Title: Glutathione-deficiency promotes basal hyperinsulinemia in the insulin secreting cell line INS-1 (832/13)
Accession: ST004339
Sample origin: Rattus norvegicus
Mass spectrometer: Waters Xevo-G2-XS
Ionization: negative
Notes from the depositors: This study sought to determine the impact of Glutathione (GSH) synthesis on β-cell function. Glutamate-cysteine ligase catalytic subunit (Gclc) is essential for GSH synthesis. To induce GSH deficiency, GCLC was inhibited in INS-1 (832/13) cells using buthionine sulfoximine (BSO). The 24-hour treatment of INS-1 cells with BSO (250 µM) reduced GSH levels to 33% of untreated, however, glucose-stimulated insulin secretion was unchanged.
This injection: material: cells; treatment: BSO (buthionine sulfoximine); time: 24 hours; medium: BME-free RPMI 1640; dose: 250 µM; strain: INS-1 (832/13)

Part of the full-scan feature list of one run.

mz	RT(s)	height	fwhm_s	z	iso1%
226.018	23	6.9e4	2	-	-
227.001	23	4.7e4	2	-	-
349.241	23	4.0e4	2	1	14
335.225	23	3.6e4	2	1	16
377.068	23	3.3e4	2	1	17
377.272	23	1.8e4	2	1	20
477.289	23	1.3e4	3	-	-
375.256	23	1.1e4	1	-	-
363.257	23	1.0e4	2	-	-
201.022	23	9.8e3	2	-	-
147.043	23	7.3e3	1	-	-
228.008	23	6.2e3	2	-	-
238.072	23	6.0e3	2	-	-
107.048	24	6.6e4	2	1	7
187.255	24	6.4e4	2	-	-
421.432	24	6.1e4	1	-	-
365.238	24	2.2e4	1	-	-
222.076	24	2.1e4	1	-	-
224.055	24	8.6e3	2	-	-
321.212	24	7.2e4	3	1	21
661.442	24	1.8e4	2	1	40
410.271	24	8.1e3	2	-	-
79.956	24	7.7e3	2	-	-
675.300	24	5.4e3	1	1	44
350.125	24	5.1e3	2	-	-
96.959	24	2.9e4	2	-	-
533.290	24	2.6e4	1	-	-
547.307	24	1.8e4	1	1	32
404.220	24	1.8e4	2	1	29
550.281	24	1.1e4	2	1	31
505.295	24	1.0e4	2	-	-
277.148	24	1.0e4	3	-	-
449.294	24	8.7e3	2	-	-
269.249	24	8.2e3	2	-	-
953.602	24	8.1e3	1	1	58
461.273	24	7.4e3	2	-	-
452.316	24	5.9e3	2	-	-
555.285	25	1.7e4	2	1	28
424.284	25	1.2e4	1	-	-
253.084	25	1.1e4	2	-	-
263.133	25	1.1e4	2	-	-
961.579	25	6.9e3	1	1	56
513.273	25	6.9e3	1	1	29
435.204	25	6.4e3	2	-	-
369.219	25	6.4e3	2	-	-
378.212	25	5.3e3	2	-	-
371.058	25	5.2e3	2	1	25
541.271	25	1.8e4	2	1	30
453.290	25	1.6e4	1	-	-
328.990	25	1.5e4	2	1	12
221.153	25	6.0e3	4	-	-
411.242	25	6.9e4	2	1	14
209.084	25	4.6e4	2	-	-
479.284	25	2.9e4	2	1	29
182.008	25	1.0e4	2	-	-
223.036	25	9.8e3	2	-	-
156.010	25	7.9e3	2	-	-
270.026	26	2.3e4	2	-	-
459.230	26	1.7e4	1	1	26
314.974	26	1.1e4	2	-	-
229.017	26	8.7e3	2	-	-
523.307	26	6.8e3	2	-	-
212.491	26	6.6e3	2	-	-
493.260	26	6.3e3	2	1	34
483.298	26	6.0e4	2	1	22
126.904	26	4.2e4	2	-	-
195.069	26	2.0e4	2	-	-
497.312	26	1.1e4	2	1	28
424.177	26	9.4e3	1	-	-
252.150	26	7.3e3	1	-	-
407.187	26	8.5e4	2	1	19
342.200	26	6.5e4	2	1	4
701.388	26	3.7e4	1	1	36
455.267	26	3.4e4	2	1	19
410.162	26	9.8e3	2	-	-
181.053	26	7.8e3	2	-	-
495.334	26	6.4e3	2	1	30
445.246	26	5.9e3	2	-	-
346.038	27	2.7e4	1	-	-
431.224	27	2.6e4	2	1	25
213.964	27	2.1e4	2	-	-
359.143	27	8.1e3	3	-	-
1035.553	27	7.7e3	1	-	-
597.392	27	6.8e3	1	-	-
403.195	27	6.6e4	2	1	21
328.700	27	6.4e4	2	-	-
329.705	27	5.2e4	2	-	-
249.148	27	4.2e4	2	-	-
330.717	27	3.9e4	2	-	-
328.823	27	3.5e4	2	-	-
527.325	27	2.9e4	2	1	27
1007.520	27	1.6e4	2	1	60
167.037	27	1.2e4	3	-	-
1021.536	27	1.2e4	2	1	63
541.341	27	8.1e3	1	1	35
252.797	27	7.0e3	2	-	-
345.131	27	5.2e3	3	-	-
425.109	27	4.8e3	1	1	40
513.309	27	7.2e4	1	1	23
230.012	27	6.8e4	2	1	9
489.276	27	2.1e4	2	1	26
993.503	27	1.8e4	2	-	-
277.145	27	1.2e4	1	-	-
225.058	27	1.2e4	2	-	-
253.090	27	8.0e3	2	-	-
205.159	27	6.3e3	2	-	-
995.506	27	5.9e3	1	-	-
315.643	27	7.8e4	2	-	-
119.048	27	6.9e4	2	1	8
499.294	27	1.7e4	2	1	26
979.488	27	1.7e4	2	1	53
170.003	27	1.4e4	3	-	-
183.256	27	1.4e4	2	-	-
195.011	27	1.3e4	2	-	-
117.033	27	6.4e3	2	-	-
411.093	27	5.8e3	2	-	-
345.127	27	5.5e3	3	-	-
713.319	27	5.3e3	2	-	-
379.157	28	6.5e4	2	1	18
299.471	28	5.3e4	1	-	-
269.085	28	4.0e4	1	-	-
287.143	28	2.8e4	2	2	30
300.631	28	2.1e4	1	-	-
239.997	28	7.9e3	1	-	-
951.458	28	5.4e3	1	-	-
617.293	28	4.3e4	2	1	39
365.140	28	3.8e4	4	1	19
281.141	28	3.3e4	2	-	-
571.353	28	1.9e4	1	1	23
351.161	28	9.7e3	3	-	-
396.148	28	8.1e3	3	-	-
382.134	28	5.1e3	3	-	-
353.180	28	6.1e4	2	1	16
557.334	28	4.0e4	1	1	29
969.614	28	3.6e4	2	1	61
1173.765	28	3.5e4	2	1	73
867.531	28	2.3e4	2	1	40
869.547	28	1.6e4	2	-	-
895.563	28	1.3e4	2	1	55
1190.767	28	1.2e4	2	1	51
543.319	28	1.0e4	2	-	-
1197.762	28	9.9e3	2	1	83
391.252	28	9.0e3	1	-	-
972.627	28	6.4e3	1	-	-
209.989	28	5.6e3	2	-	-
913.587	29	8.4e4	2	1	51
529.306	29	6.8e4	2	1	18
564.344	29	3.6e4	2	1	38
255.068	29	3.5e4	2	-	-
937.585	29	3.3e4	2	1	60
843.531	29	1.8e4	2	1	49
363.220	29	1.7e4	2	-	-
280.135	29	1.7e4	2	-	-
987.621	29	1.6e4	2	-	-
839.499	29	1.4e4	2	1	51
112.984	29	1.3e4	2	-	-
1135.710	29	1.3e4	2	1	65
961.606	29	1.1e4	1	1	56
543.055	29	1.1e4	3	1	39
1133.698	29	1.0e4	2	1	77
409.311	29	8.1e3	1	-	-
641.317	29	7.9e3	1	-	-
985.605	29	7.8e3	2	1	62
369.194	29	6.2e3	2	-	-
842.520	29	6.1e3	1	-	-
871.556	29	5.0e3	2	-	-
669.345	29	4.9e3	2	-	-
491.342	29	5.8e4	1	1	36
821.545	29	3.6e4	2	1	41
433.262	29	2.7e4	2	-	-
253.093	29	2.0e4	1	-	-
819.530	29	2.0e4	2	1	50
269.122	29	1.8e4	1	-	-
559.086	29	1.5e4	1	-	-
461.051	29	1.3e4	1	-	-
615.376	29	1.1e4	2	-	-
929.574	29	9.3e3	1	-	-
181.990	29	8.9e3	4	-	-
788.975	29	8.7e3	2	-	-
242.012	29	7.9e3	2	-	-
815.494	29	7.6e3	2	-	-
1149.692	29	7.5e3	2	-	-
539.303	29	7.4e3	2	-	-
817.513	29	7.3e3	2	-	-
712.450	29	7.2e3	3	-	-
267.067	29	6.7e3	2	-	-
274.628	29	4.9e3	2	-	-
793.516	29	6.9e4	2	1	42
387.033	29	6.5e4	2	-	-
335.186	29	5.6e4	1	-	-
154.946	29	4.8e4	4	-	-
252.098	29	4.2e4	2	-	-
241.054	29	4.1e4	3	-	-
236.095	29	3.8e4	2	-	-
274.126	29	3.2e4	3	-	-
601.362	29	2.7e4	2	1	34
548.064	29	1.9e4	1	-	-
449.293	29	1.8e4	2	1	24
791.499	29	1.4e4	2	1	37
859.533	29	1.2e4	2	-	-
569.242	29	9.0e3	3	1	33
587.346	29	8.1e3	2	1	39
469.035	29	7.4e3	1	-	-
477.084	29	7.0e3	1	-	-
269.249	29	6.9e3	2	-	-
861.535	29	6.2e3	2	-	-
221.031	29	5.0e3	3	-	-
232.925	30	7.0e4	3	-	-
321.171	30	6.7e4	1	1	14
305.031	30	6.7e4	2	1	19
264.067	30	6.2e4	2	-	-
94.980	30	5.4e4	4	-	-
341.183	30	5.3e4	2	-	-
172.957	30	3.8e4	4	-	-
196.993	30	2.5e4	2	-	-
765.485	30	2.2e4	2	1	44
835.527	30	2.0e4	3	-	-
833.510	30	1.8e4	2	1	53
119.016	30	1.6e4	4	-	-
435.348	30	1.2e4	1	-	-
238.056	30	1.1e4	2	-	-
410.137	30	9.2e3	1	-	-
413.220	30	8.2e3	2	-	-
314.873	30	7.9e3	3	-	-
497.292	30	7.4e3	3	1	33
227.198	30	6.7e3	2	-	-
456.142	30	6.7e3	2	-	-
521.273	30	6.4e3	1	-	-
751.467	30	6.0e3	2	-	-
278.941	30	5.7e3	3	-	-
233.153	30	7.2e4	1	-	-
807.496	30	4.9e4	2	1	46
739.467	30	3.3e4	2	1	37
573.331	30	3.3e4	2	1	28
207.138	30	2.7e4	2	-	-
873.519	30	2.4e4	2	1	57
223.133	30	2.3e4	2	-	-
875.531	30	2.3e4	2	1	56
76.969	30	2.0e4	4	-	-
165.040	30	1.7e4	2	-	-
737.451	30	1.3e4	2	1	41
293.178	30	1.2e4	7	-	-
837.557	30	9.0e3	3	-	-
399.218	30	5.7e3	3	-	-
677.406	30	5.1e4	1	1	39
205.159	30	4.4e4	2	1	13
367.020	30	4.2e4	1	-	-
447.383	30	3.5e4	2	1	26
208.097	30	3.0e4	3	-	-
810.544	30	2.6e4	2	1	48
281.123	30	2.1e4	3	-	-
445.368	30	1.8e4	2	-	-
691.398	30	1.7e4	2	-	-
402.134	30	1.7e4	3	-	-
392.042	30	1.7e4	1	-	-
641.092	30	1.5e4	1	1	32
446.373	30	1.5e4	2	-	-
838.574	30	1.4e4	2	-	-
461.360	30	1.1e4	3	1	38
305.215	30	8.4e3	2	-	-
701.430	30	7.8e3	2	-	-
727.442	31	5.2e4	1	1	42
211.132	31	5.1e4	1	-	-
152.984	31	4.6e4	1	-	-
786.543	31	4.1e4	1	1	48
812.561	31	4.0e4	2	1	47
231.013	31	3.5e4	1	-	-
211.005	31	1.9e4	1	-	-
725.429	31	1.7e4	2	-	-
814.576	31	1.6e4	1	1	43
781.473	31	1.5e4	2	-	-
645.389	31	1.5e4	1	-	-
373.044	31	1.4e4	1	-	-
709.431	31	1.4e4	3	1	46
711.439	31	1.1e4	1	-	-
163.005	31	6.3e3	1	-	-
240.063	31	5.5e3	3	-	-
155.946	31	5.0e3	3	-	-
84.949	31	6.0e4	3	-	-
854.573	31	4.1e4	2	1	48
372.161	31	3.3e4	3	1	26
852.557	31	3.2e4	2	1	48
617.355	31	2.1e4	2	-	-
303.200	31	1.5e4	4	-	-
361.179	31	1.3e4	3	-	-
357.149	31	1.2e4	4	-	-
291.199	31	1.1e4	2	-	-
386.139	31	8.1e3	4	-	-
798.545	31	7.5e3	2	-	-
580.340	31	6.5e3	2	-	-
353.203	31	6.2e3	4	-	-
830.573	31	7.4e4	2	1	46
149.008	31	7.1e4	2	-	-
828.557	31	5.9e4	2	-	-
194.083	31	5.2e4	2	-	-
227.038	31	5.1e4	3	-	-
396.227	31	4.0e4	2	-	-
826.540	31	3.9e4	2	1	49
395.242	31	1.9e4	3	-	-
381.113	31	1.2e4	3	1	24
410.220	31	9.5e3	2	-	-
139.007	31	6.1e3	2	-	-
599.359	32	3.5e4	2	-	-
359.163	32	3.3e4	3	1	28
802.541	32	1.6e4	2	-	-
349.144	32	1.5e4	3	-	-
277.182	32	1.1e4	3	-	-
463.379	32	8.3e3	3	-	-
282.075	32	7.9e3	4	-	-
463.272	33	4.5e4	3	-	-
269.249	33	4.2e4	2	1	19
481.300	33	2.7e4	2	-	-
275.168	33	2.3e4	2	-	-
459.316	33	1.8e4	4	1	34
96.958	33	1.7e4	3	-	-
483.310	33	1.6e4	1	-	-
367.358	33	1.6e4	3	-	-
379.282	33	1.1e4	2	-	-
295.265	33	9.6e3	2	-	-
413.196	33	8.3e3	2	-	-
246.007	33	7.4e3	4	-	-
429.219	33	7.0e3	2	-	-
256.525	33	5.6e4	1	-	-
255.680	33	2.3e4	1	-	-
561.486	33	2.2e4	1	-	-
206.027	33	1.9e4	1	-	-
124.989	33	1.4e4	2	-	-
701.502	33	1.2e4	2	1	52
134.045	33	1.1e4	4	-	-
181.024	33	7.5e3	7	-	-
453.354	33	7.3e3	1	-	-
733.445	33	6.5e3	2	-	-
337.193	33	4.4e4	3	-	-
211.097	33	3.4e4	2	-	-
241.216	33	3.1e4	2	1	19
237.090	33	3.0e4	5	-	-
597.392	33	2.8e4	2	1	35
289.085	33	2.6e4	2	-	-
431.284	33	2.6e4	3	1	31
366.170	33	2.0e4	1	-	-
323.219	33	2.0e4	2	-	-
167.106	33	1.9e4	3	-	-
511.353	33	1.7e4	3	1	35
319.226	33	1.6e4	1	-	-
253.217	33	1.4e4	2	1	26
423.384	33	1.2e4	2	-	-
449.258	33	1.1e4	4	1	35
501.318	33	1.0e4	2	-	-
837.539	33	9.1e3	2	-	-
266.080	33	8.8e3	6	-	-
401.233	33	8.6e3	2	-	-
188.985	33	7.7e3	2	-	-
169.086	33	6.7e3	2	-	-
667.529	33	6.1e3	2	1	42
157.122	33	6.1e3	6	-	-
125.097	33	6.0e3	2	-	-
307.263	33	5.5e3	2	-	-
320.224	33	5.4e3	2	-	-
435.243	34	3.9e4	3	1	27
154.063	34	2.6e4	1	-	-
300.088	34	2.1e4	1	-	-
811.526	34	2.0e4	2	1	50
279.231	34	2.0e4	3	-	-
397.107	34	1.3e4	2	-	-
182.056	34	1.0e4	1	-	-
477.283	34	9.5e3	2	-	-
170.028	34	8.9e3	1	-	-
705.410	34	8.0e3	2	-	-
139.039	34	7.6e3	2	-	-
471.230	34	7.3e3	2	-	-
809.514	34	7.0e3	4	1	49
308.130	34	4.9e3	2	-	-
615.352	34	5.1e4	1	1	35
165.040	34	3.2e4	1	-	-
457.248	34	2.9e4	2	1	31
151.111	34	2.5e4	1	-	-
269.128	34	2.3e4	2	-	-
653.302	34	1.8e4	1	1	36
235.074	34	1.4e4	4	-	-
381.336	34	1.3e4	1	-	-
797.510	34	1.1e4	2	-	-
196.024	34	4.7e4	2	-	-
661.555	34	4.4e4	2	1	37
467.211	34	3.9e4	3	1	32
119.975	34	3.2e4	3	-	-
495.245	34	3.1e4	4	1	34
251.201	34	1.5e4	1	-	-
593.160	34	9.7e3	3	1	35
193.085	34	7.9e3	5	-	-
317.247	34	7.1e3	2	-	-
313.149	34	5.7e4	2	-	-
144.045	34	5.3e4	2	1	10
138.019	34	4.8e4	2	-	-
105.016	34	1.7e4	1	-	-
254.905	34	1.6e4	2	-	-
136.015	34	1.2e4	1	-	-
153.017	34	7.5e3	1	-	-
769.478	34	7.4e3	2	-	-
565.311	34	7.4e3	2	-	-
155.062	34	7.0e3	2	-	-
